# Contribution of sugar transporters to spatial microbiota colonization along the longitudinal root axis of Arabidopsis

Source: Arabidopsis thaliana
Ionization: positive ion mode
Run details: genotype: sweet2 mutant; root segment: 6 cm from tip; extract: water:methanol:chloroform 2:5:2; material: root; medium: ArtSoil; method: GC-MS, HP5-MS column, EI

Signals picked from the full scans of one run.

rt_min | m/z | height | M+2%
19.96 | 295.1 | 1.6e4 | -
19.96 | 292.1 | 1.5e4 | -
19.97 | 429.1 | 3.8e4 | -
19.97 | 281.0 | 3.5e4 | 20
20.02 | 239.2 | 1.7e4 | -
20.11 | 239.2 | 2.2e4 | 4
20.11 | 204.1 | 2.4e4 | -
20.58 | 185.1 | 4.1e4 | 2
20.58 | 361.2 | 2.5e4 | 16
20.67 | 204.1 | 2.9e4 | 11
20.67 | 361.2 | 2.3e4 | 18
20.67 | 217.1 | 1.9e4 | 15
20.74 | 355.1 | 4.6e4 | 25
20.74 | 221.1 | 4.6e4 | 14
20.74 | 281.0 | 4.1e4 | 18
20.74 | 73.1 | 4.0e4 | -
20.74 | 429.1 | 3.7e4 | 29
20.74 | 295.1 | 1.6e4 | 21
21.12 | 267.2 | 2.2e4 | -
21.20 | 267.2 | 2.7e4 | -
21.21 | 148.0 | 2.3e4 | -
21.47 | 221.1 | 5.7e4 | 15
21.47 | 281.0 | 5.7e4 | 18
21.47 | 73.1 | 4.6e4 | -
21.47 | 295.1 | 2.0e4 | -
21.47 | 341.0 | 1.6e4 | 29
21.47 | 355.1 | 6.3e4 | 23
21.47 | 429.1 | 3.9e4 | -
21.47 | 503.2 | 1.6e4 | -
21.61 | 204.1 | 2.8e4 | -
21.63 | 217.1 | 2.0e4 | -
21.63 | 191.0 | 1.7e4 | -
21.95 | 73.1 | 1.4e5 | -
21.95 | 103.0 | 3.3e4 | 11
21.95 | 324.2 | 1.4e5 | 11
21.95 | 361.2 | 1.2e5 | 16
21.95 | 217.1 | 1.1e5 | 13
21.95 | 169.1 | 3.9e4 | 10
21.95 | 129.0 | 3.8e4 | -
21.95 | 271.1 | 3.7e4 | 14
21.95 | 243.1 | 3.6e4 | 30
21.95 | 205.1 | 2.0e4 | -
21.95 | 309.1 | 1.9e4 | 14
21.95 | 450.2 | 2.9e4 | 26
21.99 | 204.1 | 1.5e5 | 9
21.99 | 191.1 | 3.1e4 | -
22.15 | 354.2 | 2.1e4 | -
22.15 | 73.1 | 6.6e4 | -
22.15 | 355.1 | 8.1e4 | 24
22.15 | 221.1 | 7.6e4 | 14
22.15 | 281.0 | 6.9e4 | 19
22.15 | 429.1 | 5.7e4 | 27
22.15 | 295.1 | 2.7e4 | 21
22.15 | 341.0 | 2.2e4 | 22
22.16 | 503.2 | 1.8e4 | -
22.75 | 217.1 | 3.4e4 | 13
22.88 | 73.1 | 4.4e4 | -
22.88 | 221.1 | 6.3e4 | 14
22.88 | 355.1 | 6.0e4 | 24
22.88 | 281.0 | 6.0e4 | 18
22.88 | 429.1 | 4.2e4 | 30
22.88 | 295.1 | 2.1e4 | 22
22.88 | 341.0 | 1.8e4 | -
22.88 | 503.2 | 1.5e4 | -
23.06 | 297.1 | 2.2e4 | 15
23.32 | 129.0 | 1.8e4 | -
23.33 | 343.3 | 1.6e4 | 8
23.52 | 83.1 | 2.6e4 | -
23.52 | 129.0 | 2.1e4 | -
23.52 | 255.2 | 2.0e4 | 16
23.52 | 394.4 | 1.5e4 | 9
23.70 | 221.1 | 4.3e4 | 14
23.71 | 281.0 | 4.3e4 | 19
23.71 | 355.1 | 4.0e4 | 24
23.71 | 429.1 | 2.7e4 | -
23.71 | 295.1 | 1.5e4 | 24
23.92 | 120.1 | 2.1e4 | -
23.92 | 85.1 | 1.8e4 | -
23.92 | 396.4 | 1.3e5 | 7
23.92 | 357.4 | 1.2e5 | 4
23.92 | 129.1 | 1.2e5 | 22
23.92 | 73.1 | 4.3e4 | -
23.92 | 121.1 | 4.2e4 | -
23.92 | 145.1 | 4.2e4 | -
23.92 | 95.1 | 4.0e4 | -
23.92 | 255.2 | 3.8e4 | 9
23.92 | 356.3 | 3.6e4 | -
23.92 | 119.1 | 3.4e4 | -
23.92 | 107.1 | 3.4e4 | -
23.92 | 133.1 | 3.1e4 | -
23.92 | 159.1 | 3.1e4 | -
23.92 | 81.1 | 3.0e4 | -
23.92 | 109.1 | 2.8e4 | -
23.92 | 105.1 | 2.6e4 | -
23.92 | 275.3 | 2.5e4 | 5
23.92 | 135.1 | 2.5e4 | -
23.92 | 163.1 | 2.3e4 | 28
23.92 | 160.1 | 2.3e4 | -
23.92 | 217.1 | 2.3e4 | 19
23.92 | 149.1 | 2.2e4 | -
23.92 | 143.1 | 2.2e4 | -
23.92 | 213.1 | 2.1e4 | -
23.92 | 93.1 | 2.1e4 | -
23.92 | 69.1 | 2.0e4 | -
23.92 | 71.1 | 2.0e4 | -
23.92 | 91.0 | 1.7e4 | -
23.92 | 173.1 | 1.7e4 | -
23.92 | 471.4 | 1.7e4 | 13
23.92 | 123.1 | 1.6e4 | -
23.92 | 97.1 | 1.5e4 | -
23.93 | 486.5 | 5.4e4 | 11
23.93 | 381.4 | 5.4e4 | 7
23.93 | 161.1 | 2.8e4 | -
24.68 | 221.1 | 2.7e4 | 18
24.68 | 355.1 | 2.4e4 | 25
24.68 | 361.2 | 2.6e4 | 17
24.68 | 429.1 | 1.7e4 | -
24.69 | 217.1 | 1.8e4 | -
25.84 | 355.1 | 1.8e4 | 23
25.85 | 221.1 | 2.1e4 | 16
